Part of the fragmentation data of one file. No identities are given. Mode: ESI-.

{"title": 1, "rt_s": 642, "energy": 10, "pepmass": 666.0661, "moz": [194.0460, 449.0281, 471.0177, 646.0580, 666.0642], "y": [11, 49, 10, 2, 100]}

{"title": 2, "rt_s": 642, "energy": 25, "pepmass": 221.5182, "moz": [74.0244, 79.9572, 93.0343, 102.0559, 103.0592, 106.0421, 109.0293, 119.0500, 123.0448, 133.0655, 145.8904, 148.9547, 151.0398, 164.0717, 164.9643, 176.0029, 177.0556, 177.0919, 178.0333, 178.0873, 182.0410, 184.0978, 185.1012, 199.0070, 200.0105, 203.0712, 206.0584], "y": [3, 100, 2, 29, 17, 2, 3, 2, 9, 2, 1, 3, 1, 9, 4, 7, 3, 3, 1, 4, 25, 3, 1, 29, 2, 1, 3]}

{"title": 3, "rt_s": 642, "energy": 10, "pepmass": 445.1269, "moz": [175.0247, 194.0459, 249.9657, 250.9636], "y": [1, 100, 8, 12]}

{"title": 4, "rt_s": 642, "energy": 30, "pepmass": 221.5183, "moz": [74.0244, 79.9572, 93.0345, 96.0088, 102.0559, 103.0592, 106.0422, 109.0292, 118.0295, 119.0500, 121.0294, 123.0450, 133.0657, 142.0624, 148.9547, 150.0321, 151.0400, 164.0717, 164.9644, 176.0030, 177.0554, 178.0873, 182.0410, 184.0981, 199.0071, 200.0103, 206.0584, 214.0178], "y": [2, 100, 5, 2, 24, 13, 3, 4, 2, 4, 2, 17, 3, 3, 6, 2, 2, 15, 7, 7, 3, 4, 14, 2, 27, 2, 3, 2]}

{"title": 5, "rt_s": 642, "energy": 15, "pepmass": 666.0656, "moz": [194.0459, 449.0281, 471.0156, 646.0580, 666.0648], "y": [15, 100, 3, 1, 17]}

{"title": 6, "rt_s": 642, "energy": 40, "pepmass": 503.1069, "moz": [59.0135, 71.0136, 85.0293, 93.0345, 100.0037, 113.0243, 128.0353, 146.0459, 149.0478, 150.0170, 150.0560, 168.0278, 172.0376, 194.0460, 198.0173, 216.0279, 229.9939, 238.0104, 242.0801, 247.9654, 250.9637, 255.9735, 264.0879, 273.9837, 286.0701, 308.0526, 323.0501, 341.0260], "y": [2, 2, 3, 10, 3, 5, 4, 12, 2, 2, 100, 74, 3, 94, 7, 47, 4, 33, 2, 10, 7, 2, 2, 8, 13, 5, 2, 2]}

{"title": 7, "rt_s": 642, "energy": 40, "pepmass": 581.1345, "moz": [93.0344, 100.0038, 114.0381, 133.0294, 148.0401, 149.0229, 149.0480, 150.0559, 152.0828, 158.0219, 172.0380, 190.0483, 192.0779, 194.0459, 198.0172, 200.0590, 205.0620, 214.0596, 216.0279, 227.0436, 243.1141, 249.0341, 265.0961, 286.1199, 308.1019, 312.0603, 343.0737, 386.0805], "y": [18, 2, 3, 7, 1, 4, 3, 99, 2, 2, 6, 1, 8, 100, 19, 3, 4, 2, 94, 2, 10, 3, 4, 20, 17, 5, 2, 2]}

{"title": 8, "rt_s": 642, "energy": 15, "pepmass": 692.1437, "moz": [194.0458, 264.0873, 496.9375, 497.0881, 497.2392], "y": [7, 2, 4, 100, 3]}

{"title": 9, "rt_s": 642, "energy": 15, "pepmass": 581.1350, "moz": [194.0459, 216.0279, 249.0344, 286.1202, 330.1106, 331.0913, 364.0975, 375.0657, 386.0795, 581.1326], "y": [37, 32, 1, 2, 1, 1, 6, 3, 24, 100]}

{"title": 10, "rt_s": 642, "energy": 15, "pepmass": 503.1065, "moz": [175.0245, 193.0354, 194.0459, 216.0279, 238.0102, 247.9649, 250.9631, 251.9618, 264.0878, 273.9838, 285.9394, 286.0702, 307.1167, 308.0530, 308.1197, 385.0625, 464.9980, 467.9980, 503.1050], "y": [1, 1, 33, 2, 25, 1, 1, 1, 2, 1, 1, 4, 1, 2, 1, 3, 1, 1, 100]}

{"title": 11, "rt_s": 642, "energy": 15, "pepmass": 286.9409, "moz": [207.0664, 243.0314, 248.9681, 250.9635, 286.9407], "y": [2, 2, 2, 100, 6]}

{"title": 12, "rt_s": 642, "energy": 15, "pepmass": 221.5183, "moz": [79.9573, 102.0559, 103.0593, 123.0448, 147.9023, 175.0393, 176.0027, 177.0553, 177.0748, 177.0917, 177.1284, 177.9124, 178.0870, 182.0408, 184.0980, 185.1009, 193.0503, 199.0070, 202.9131, 203.9979], "y": [100, 53, 24, 2, 1, 1, 10, 8, 1, 5, 5, 7, 8, 32, 27, 6, 2, 13, 7, 10]}

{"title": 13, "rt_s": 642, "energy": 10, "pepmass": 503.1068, "moz": [194.0460, 238.0102, 251.9618, 308.0534, 308.1430, 467.9982, 503.1049], "y": [3, 13, 1, 1, 1, 1, 100]}

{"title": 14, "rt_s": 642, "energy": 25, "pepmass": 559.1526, "moz": [93.0343, 113.0242, 150.0559, 175.0247, 192.0778, 193.0355, 194.0459, 249.0341, 249.9658, 286.1199, 330.1096, 364.0974, 383.1902], "y": [1, 4, 8, 2, 2, 1, 100, 2, 2, 11, 2, 3, 6]}

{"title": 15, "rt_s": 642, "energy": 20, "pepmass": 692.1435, "moz": [113.0239, 175.0244, 194.0459, 249.9650, 264.0875, 350.0877, 392.0596, 496.9386, 497.0881, 497.2398], "y": [2, 2, 7, 1, 3, 1, 1, 3, 100, 4]}

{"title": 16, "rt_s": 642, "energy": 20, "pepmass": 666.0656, "moz": [194.0460, 449.0283, 471.0145, 488.9738, 666.0657], "y": [13, 100, 2, 2, 2]}

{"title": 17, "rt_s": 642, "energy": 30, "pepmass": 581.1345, "moz": [93.0344, 114.0382, 150.0559, 192.0779, 194.0459, 198.0172, 205.0618, 216.0279, 243.1139, 249.0341, 286.1199, 308.1018, 312.0605, 330.1105, 343.0736, 364.0971, 386.0795], "y": [2, 1, 18, 5, 100, 3, 2, 83, 3, 3, 21, 11, 3, 2, 3, 1, 18]}

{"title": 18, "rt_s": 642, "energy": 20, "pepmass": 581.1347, "moz": [150.0560, 192.0778, 194.0459, 216.0279, 249.0342, 251.9615, 286.1200, 308.1015, 330.1098, 331.0910, 364.0974, 375.0652, 386.0796, 581.1326], "y": [2, 2, 100, 92, 4, 1, 12, 2, 3, 2, 10, 4, 51, 41]}

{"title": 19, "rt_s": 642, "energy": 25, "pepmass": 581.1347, "moz": [150.0559, 192.0779, 194.0459, 205.0618, 216.0279, 243.1141, 249.0340, 286.1200, 308.1019, 312.0609, 330.1098, 343.0736, 364.0975, 375.0657, 386.0795, 581.1326], "y": [7, 4, 100, 1, 89, 2, 4, 18, 6, 2, 3, 2, 4, 2, 34, 5]}

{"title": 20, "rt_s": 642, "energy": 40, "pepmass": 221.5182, "moz": [58.0297, 74.0245, 79.9573, 93.0343, 102.0559, 103.0592, 106.0425, 109.0292, 118.0294, 119.0501, 121.0291, 123.0450, 133.0658, 142.0624, 143.8897, 144.8911, 145.8907, 164.0716, 164.9644, 165.0747, 176.0027, 177.0557, 182.0407, 184.0976, 199.0072, 200.0100, 203.0711, 214.0181], "y": [4, 3, 100, 3, 21, 12, 4, 2, 3, 11, 2, 8, 5, 4, 2, 3, 5, 16, 7, 1, 3, 2, 1, 2, 22, 1, 1, 1]}

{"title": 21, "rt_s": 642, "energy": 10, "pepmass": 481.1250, "moz": [194.0459, 216.0280, 264.0880, 285.9399, 286.0699, 481.1236], "y": [2, 1, 12, 1, 3, 100]}

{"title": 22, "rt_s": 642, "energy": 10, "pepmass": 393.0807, "moz": [393.0803], "y": [100]}

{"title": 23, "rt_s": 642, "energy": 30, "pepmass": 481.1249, "moz": [85.0292, 91.0552, 102.0560, 113.0243, 128.0352, 135.0451, 146.0458, 150.0560, 168.0278, 194.0459, 216.0279, 220.0980, 246.0774, 247.9654, 250.9638, 264.0880, 268.0593, 286.0700, 397.9650, 401.0859, 436.9756], "y": [1, 4, 5, 3, 29, 4, 100, 12, 33, 54, 22, 3, 5, 12, 1, 86, 1, 28, 1, 2, 2]}

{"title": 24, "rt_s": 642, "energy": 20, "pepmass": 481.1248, "moz": [113.0243, 128.0352, 146.0458, 168.0278, 194.0459, 216.0279, 246.0773, 247.9654, 264.0880, 286.0699, 481.1237], "y": [2, 4, 10, 3, 29, 10, 2, 2, 100, 34, 10]}

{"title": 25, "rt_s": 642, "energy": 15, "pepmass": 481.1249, "moz": [146.0458, 194.0459, 216.0279, 264.0880, 285.9396, 286.0699, 352.0807, 481.1234], "y": [2, 23, 7, 100, 1, 33, 1, 61]}

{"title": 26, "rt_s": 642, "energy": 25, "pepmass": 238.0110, "moz": [93.0344, 150.0560, 194.0460, 238.0103], "y": [1, 1, 1, 100]}

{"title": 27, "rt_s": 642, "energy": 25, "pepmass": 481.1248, "moz": [91.0552, 113.0242, 128.0352, 135.0450, 146.0458, 150.0560, 168.0278, 194.0459, 216.0279, 220.0979, 246.0774, 247.9653, 264.0880, 286.0699, 436.9755, 481.1250], "y": [1, 2, 12, 2, 37, 3, 11, 39, 15, 1, 4, 5, 100, 34, 2, 1]}

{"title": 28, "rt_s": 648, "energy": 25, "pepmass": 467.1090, "moz": [113.0243, 150.0560, 178.0509, 194.0459, 198.0172, 216.0279, 233.9820, 247.9652, 249.9658, 250.0723, 250.9635, 272.0544], "y": [2, 11, 1, 100, 2, 100, 4, 1, 17, 5, 11, 2]}

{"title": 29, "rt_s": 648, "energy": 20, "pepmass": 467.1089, "moz": [113.0243, 150.0560, 194.0459, 216.0279, 233.9820, 249.9658, 250.0723, 250.9635, 272.0545, 467.1080], "y": [2, 3, 86, 100, 1, 19, 4, 9, 3, 6]}

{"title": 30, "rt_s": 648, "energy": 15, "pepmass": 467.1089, "moz": [194.0459, 216.0279, 249.9658, 250.0723, 250.9634, 272.0544, 291.0601, 467.1076], "y": [70, 100, 19, 3, 6, 4, 1, 47]}

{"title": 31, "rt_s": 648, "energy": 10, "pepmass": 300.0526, "moz": [199.9996, 300.0523], "y": [1, 100]}

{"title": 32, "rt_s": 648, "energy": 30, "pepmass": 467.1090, "moz": [93.0344, 100.0039, 113.0243, 150.0560, 172.0380, 178.0510, 178.9648, 194.0459, 198.0173, 206.0823, 216.0279, 233.9820, 247.9654, 249.9657, 250.0723, 250.9635, 272.0543], "y": [2, 2, 2, 32, 2, 1, 1, 100, 6, 2, 98, 8, 1, 12, 4, 11, 2]}

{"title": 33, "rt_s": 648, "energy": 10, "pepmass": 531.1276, "moz": [175.0247, 193.0354, 194.0459, 336.0728], "y": [3, 9, 100, 58]}

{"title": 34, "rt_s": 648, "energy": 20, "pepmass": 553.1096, "moz": [194.0459, 358.0546], "y": [4, 100]}

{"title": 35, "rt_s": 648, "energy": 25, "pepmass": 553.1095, "moz": [113.0243, 154.9961, 193.0354, 194.0459, 215.0174, 216.0278, 358.0547], "y": [1, 3, 2, 5, 2, 1, 100]}

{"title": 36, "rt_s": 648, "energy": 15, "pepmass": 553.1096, "moz": [194.0460, 358.0547, 553.1094], "y": [2, 100, 2]}

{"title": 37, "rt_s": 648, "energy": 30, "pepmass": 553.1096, "moz": [72.9930, 113.0243, 133.0141, 135.0062, 150.0560, 153.0168, 154.9961, 160.0403, 193.0354, 194.0459, 202.0510, 215.0174, 216.0279, 358.0547], "y": [2, 3, 3, 1, 2, 2, 16, 4, 3, 7, 2, 7, 2, 100]}

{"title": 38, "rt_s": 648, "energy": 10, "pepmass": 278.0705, "moz": [277.0394, 277.1447, 278.0703, 278.1470], "y": [1, 4, 100, 1]}

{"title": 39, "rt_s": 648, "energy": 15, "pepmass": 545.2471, "moz": [113.0242, 175.0248, 194.0458, 350.0882, 545.2454], "y": [1, 1, 2, 4, 100]}

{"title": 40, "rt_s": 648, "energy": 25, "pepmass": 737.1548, "moz": [113.0227, 175.0233, 181.0490, 193.0335, 357.0816, 379.0634, 380.0667], "y": [4, 2, 6, 1, 2, 100, 10]}

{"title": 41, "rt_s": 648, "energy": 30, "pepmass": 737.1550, "moz": [85.0275, 113.0227, 133.0123, 154.9947, 175.0230, 179.0695, 181.0490, 193.0336, 263.0521, 275.0520, 350.0248, 351.0328, 379.0633, 380.0669], "y": [2, 8, 2, 4, 2, 2, 14, 2, 1, 2, 2, 2, 100, 10]}

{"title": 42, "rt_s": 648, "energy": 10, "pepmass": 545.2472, "moz": [194.0459, 350.0883, 545.2455], "y": [1, 4, 100]}

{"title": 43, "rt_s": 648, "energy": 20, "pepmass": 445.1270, "moz": [113.0243, 150.0560, 175.0248, 194.0459, 233.9822, 247.9653, 248.9685, 249.9657, 250.9635, 269.1394], "y": [3, 7, 2, 100, 1, 2, 1, 8, 19, 1]}

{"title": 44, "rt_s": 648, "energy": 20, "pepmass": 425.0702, "moz": [113.0234, 175.0237, 181.0493, 193.0342, 200.9639, 200.9879, 357.0430, 367.1027, 379.0350, 379.0639, 380.0375, 380.0672], "y": [5, 2, 2, 1, 1, 1, 2, 2, 4, 100, 1, 14]}

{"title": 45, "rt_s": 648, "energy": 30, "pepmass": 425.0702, "moz": [59.0126, 71.0125, 72.9919, 85.0285, 95.0125, 96.9587, 110.9686, 113.0234, 133.0133, 135.0050, 153.0161, 154.9952, 175.0236, 179.0707, 181.0497, 200.9878, 203.0314, 215.0165, 221.0122, 223.0602, 247.0282, 249.0755, 275.0527, 350.0250, 351.0318, 357.0428, 379.0640, 380.0673], "y": [4, 4, 4, 6, 3, 3, 4, 23, 10, 4, 4, 28, 5, 6, 28, 3, 4, 5, 3, 5, 5, 3, 5, 6, 4, 4, 100, 14]}

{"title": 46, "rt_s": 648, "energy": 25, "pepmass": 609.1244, "moz": [59.0121, 85.0278, 89.0228, 100.0388, 101.0228, 113.0226, 119.0333, 150.0545, 157.0127, 160.0600, 230.0115, 282.0278, 283.0304, 300.0368, 308.0764, 309.0798, 331.9889, 370.0441, 378.1029, 379.0339, 396.0596, 414.0703, 458.0600, 459.0634, 529.1666, 530.1691, 609.1234], "y": [1, 1, 1, 4, 4, 2, 3, 5, 6, 1, 9, 28, 1, 5, 41, 4, 2, 3, 4, 3, 3, 2, 100, 11, 20, 4, 8]}

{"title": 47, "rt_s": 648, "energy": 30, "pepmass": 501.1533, "moz": [85.0291, 100.0039, 113.0243, 134.0373, 149.0608, 163.0639, 175.0246, 175.0399, 177.0557, 178.0874, 191.0588, 193.0352, 194.0458, 206.0824, 216.0279, 233.9822, 247.9655, 248.9685, 249.9659, 250.0723, 250.9637, 306.9901], "y": [2, 60, 5, 4, 34, 7, 1, 4, 7, 2, 9, 1, 2, 35, 4, 2, 8, 1, 4, 100, 5, 1]}

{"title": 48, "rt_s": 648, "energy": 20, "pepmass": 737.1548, "moz": [113.0224, 175.0228, 181.0489, 357.0813, 379.0633, 380.0666, 561.0935], "y": [2, 2, 2, 4, 100, 11, 2]}

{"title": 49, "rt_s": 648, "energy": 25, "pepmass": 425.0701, "moz": [59.0125, 71.0125, 85.0281, 95.0125, 96.9586, 110.9685, 113.0234, 133.0132, 153.0158, 154.9951, 175.0239, 179.0702, 181.0497, 193.0342, 200.9879, 203.0313, 215.0161, 223.0599, 247.0280, 249.0755, 263.0529, 275.0528, 350.0248, 351.0319, 357.0433, 367.1027, 379.0639, 380.0674], "y": [1, 1, 2, 1, 1, 2, 11, 3, 1, 5, 3, 2, 8, 2, 2, 1, 2, 1, 2, 1, 1, 2, 2, 1, 2, 3, 100, 14]}

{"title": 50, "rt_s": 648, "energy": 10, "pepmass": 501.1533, "moz": [100.0038, 249.9658, 250.0724, 250.9635, 501.1555], "y": [1, 2, 100, 2, 1]}

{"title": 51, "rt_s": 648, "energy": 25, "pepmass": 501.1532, "moz": [100.0039, 113.0244, 149.0607, 163.0638, 175.0245, 175.0399, 177.0556, 191.0589, 193.0350, 194.0460, 206.0823, 216.0278, 247.9652, 249.9658, 250.0723, 250.9636, 283.9424], "y": [31, 3, 13, 2, 1, 2, 2, 2, 1, 1, 11, 2, 5, 4, 100, 5, 1]}

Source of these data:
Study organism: Homo sapiens
Project: Recurrent unidentified spectra of human urine (consensus spectra)
